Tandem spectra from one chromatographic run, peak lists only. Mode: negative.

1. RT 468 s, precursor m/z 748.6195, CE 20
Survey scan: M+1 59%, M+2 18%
149.0539 17
149.0632 36
150.0648 27
188.0828 85
189.0871 23
190.0847 17
203.0992 13
203.1106 35
256.1486 37
283.2733 8
339.2138 39
393.2768 8
407.2831 14
575.7908 13
598.4600 19
679.5782 12
728.7231 8
748.6207 999

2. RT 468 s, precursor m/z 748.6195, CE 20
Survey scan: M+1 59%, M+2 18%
149.0602 78
150.0617 10
162.0748 10
173.0553 18
188.0826 69
189.0844 32
202.0959 19
227.1733 12
256.1429 62
271.1707 29
324.1964 23
339.2301 37
391.2295 29
394.2836 25
405.7145 47
542.4076 21
745.9489 13
748.6206 999

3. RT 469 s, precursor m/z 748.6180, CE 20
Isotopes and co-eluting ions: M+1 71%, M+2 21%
149.0589 132
151.0577 14
188.0867 48
189.0904 12
202.1027 46
203.1074 10
256.1429 49
271.1778 36
324.2081 15
324.2272 11
339.2390 14
340.2476 10
392.2567 8
407.2927 10
485.2686 21
544.4354 12
628.5034 8
748.6166 999

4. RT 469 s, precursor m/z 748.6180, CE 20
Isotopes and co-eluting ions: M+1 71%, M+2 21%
149.0616 64
186.1053 15
188.0766 20
188.0884 36
188.1019 10
190.0985 20
202.0994 13
203.1107 38
243.1785 11
256.1487 15
271.1631 18
325.2148 12
339.2281 27
433.1697 11
475.3533 39
475.3722 18
680.5689 15
748.6138 999

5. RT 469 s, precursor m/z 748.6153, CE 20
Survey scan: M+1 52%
109.0011 11
136.0486 11
149.0604 91
149.1084 14
188.0805 137
189.0926 15
202.1037 193
203.1006 29
216.1191 12
272.1802 14
324.2332 10
339.2273 46
381.2947 12
392.2860 19
407.2847 13
475.3438 10
476.3725 15
748.6169 999

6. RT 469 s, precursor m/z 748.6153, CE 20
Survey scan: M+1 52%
136.0510 35
149.0568 16
149.0669 34
150.0623 25
150.9932 19
188.0822 36
189.0868 17
202.0990 45
252.0050 13
256.1408 25
256.1597 31
271.1735 29
324.2169 10
339.2306 12
361.6640 9
392.2587 9
679.5421 8
748.6172 999

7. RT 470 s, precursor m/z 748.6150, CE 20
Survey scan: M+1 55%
147.0231 16
149.0566 82
162.0666 16
188.0816 56
189.0898 30
202.0953 16
202.1067 15
203.1103 41
256.1363 39
271.1712 54
407.2864 40
407.3179 11
460.3359 14
473.1752 11
475.3658 22
611.5035 10
612.5058 10
748.6208 999

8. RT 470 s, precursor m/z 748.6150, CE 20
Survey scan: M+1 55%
149.0626 71
150.0639 9
188.0868 48
189.0841 9
202.0975 50
256.1378 24
272.1797 12
285.1947 11
287.1997 11
296.2075 9
324.2000 10
324.2559 27
339.2265 9
407.2937 20
408.3010 8
475.3531 8
543.4158 24
748.6193 999

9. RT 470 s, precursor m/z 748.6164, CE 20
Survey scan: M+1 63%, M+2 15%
149.0593 114
173.0611 11
187.0751 18
188.0770 49
188.0879 33
189.0939 19
202.0986 67
203.1128 17
256.1515 30
339.2306 18
353.2509 23
369.2499 15
407.2985 64
408.2925 15
475.3499 17
475.4951 17
543.3970 52
748.6169 999

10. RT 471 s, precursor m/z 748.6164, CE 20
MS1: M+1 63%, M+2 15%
149.0603 92
150.0714 11
188.0824 93
189.0959 22
202.0967 65
203.1128 89
271.1678 35
272.1801 10
296.1823 12
339.2269 18
340.2285 17
407.3005 17
460.3416 55
543.4460 31
611.4810 17
613.4780 10
739.8420 188
748.6250 999

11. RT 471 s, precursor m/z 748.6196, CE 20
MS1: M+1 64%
149.0602 75
188.0796 61
202.1010 47
203.1071 67
214.1066 12
255.1427 13
256.1478 87
324.2185 20
339.2307 21
340.2424 15
367.3919 15
408.3192 19
431.4292 100
476.3474 25
732.5823 16
745.0599 13
746.7419 31
748.6185 999

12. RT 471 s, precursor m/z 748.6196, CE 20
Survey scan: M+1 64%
143.0846 12
149.0582 77
188.0841 15
190.0862 13
202.1055 62
203.1042 29
271.1664 32
310.1829 19
310.7957 15
339.2419 24
340.2293 12
407.2978 13
408.2823 10
460.3403 14
476.3706 12
516.4932 11
544.4296 15
748.6173 999

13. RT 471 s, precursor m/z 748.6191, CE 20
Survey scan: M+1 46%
136.0552 10
149.0584 121
161.0589 15
162.0686 18
178.8348 18
183.9776 11
188.0856 66
189.1725 23
202.1013 26
203.1017 12
256.1511 41
271.1698 14
324.2004 11
340.2377 24
407.3060 10
408.2787 10
544.4389 13
748.6207 999

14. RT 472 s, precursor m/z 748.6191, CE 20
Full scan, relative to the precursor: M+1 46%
149.0610 71
188.0791 40
189.0943 15
202.1012 47
202.1110 19
203.0995 24
256.1425 67
257.1556 12
271.1717 15
313.8607 11
325.2186 24
339.2135 52
369.9463 11
407.3080 11
408.2831 11
409.3982 20
460.3465 9
748.6193 999

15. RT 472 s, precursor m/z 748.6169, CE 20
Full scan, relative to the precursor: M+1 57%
109.0474 12
149.0554 23
174.0759 16
202.1024 49
203.1074 14
217.1313 18
256.1322 29
256.1526 18
324.2141 40
339.2368 15
340.2334 24
392.3029 22
404.7198 19
407.3061 18
475.3615 47
611.4751 16
612.5017 13
748.6228 999

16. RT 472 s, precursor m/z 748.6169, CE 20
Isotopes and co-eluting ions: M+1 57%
149.0566 46
161.1057 28
180.7847 15
188.0797 113
189.0956 12
196.9232 23
203.1096 40
239.1320 26
256.1339 33
257.1464 51
271.1687 25
322.1927 13
407.2990 56
444.5247 12
461.6752 11
591.7544 11
631.1339 25
748.6148 999

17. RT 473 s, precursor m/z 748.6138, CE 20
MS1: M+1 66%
149.0554 31
162.0712 27
188.0787 78
188.0910 108
189.0889 44
203.1067 19
256.1454 31
271.1832 48
272.1801 23
339.2171 75
340.2413 13
345.7371 16
392.2523 19
407.3120 17
461.3522 15
543.4329 21
694.4291 16
748.6205 999

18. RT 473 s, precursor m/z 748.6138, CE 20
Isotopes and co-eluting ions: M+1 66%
136.0528 12
150.0629 15
152.9864 21
162.0742 12
188.0842 43
189.0988 15
202.0901 33
203.1079 20
227.1073 14
256.1428 27
340.2599 14
407.2979 16
544.3958 19
611.4732 14
612.4759 20
680.5797 26
704.1927 20
748.6180 999

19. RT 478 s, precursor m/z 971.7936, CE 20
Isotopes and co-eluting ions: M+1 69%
970.4374 51
971.7933 999

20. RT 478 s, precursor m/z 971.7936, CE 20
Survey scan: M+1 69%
555.1529 106
590.2003 296
687.1043 124
935.4749 106
971.7905 999

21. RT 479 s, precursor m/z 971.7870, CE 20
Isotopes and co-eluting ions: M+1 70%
117.8999 247
178.8793 247
188.1670 258
328.2450 309
418.2499 196
467.7412 185
910.7425 278
971.7920 999

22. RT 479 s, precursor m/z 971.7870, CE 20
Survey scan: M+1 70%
382.9542 833
597.1580 833
715.6445 999
791.4028 957
839.5252 874
848.7321 791

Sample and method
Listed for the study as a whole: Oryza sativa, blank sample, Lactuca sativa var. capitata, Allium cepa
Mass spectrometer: Waters Xevo G2 Q-Tof
Run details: organism: Allium ampeloprasum; tissue: leaf, stem; growth med: soil (promix and vermiculite)
Data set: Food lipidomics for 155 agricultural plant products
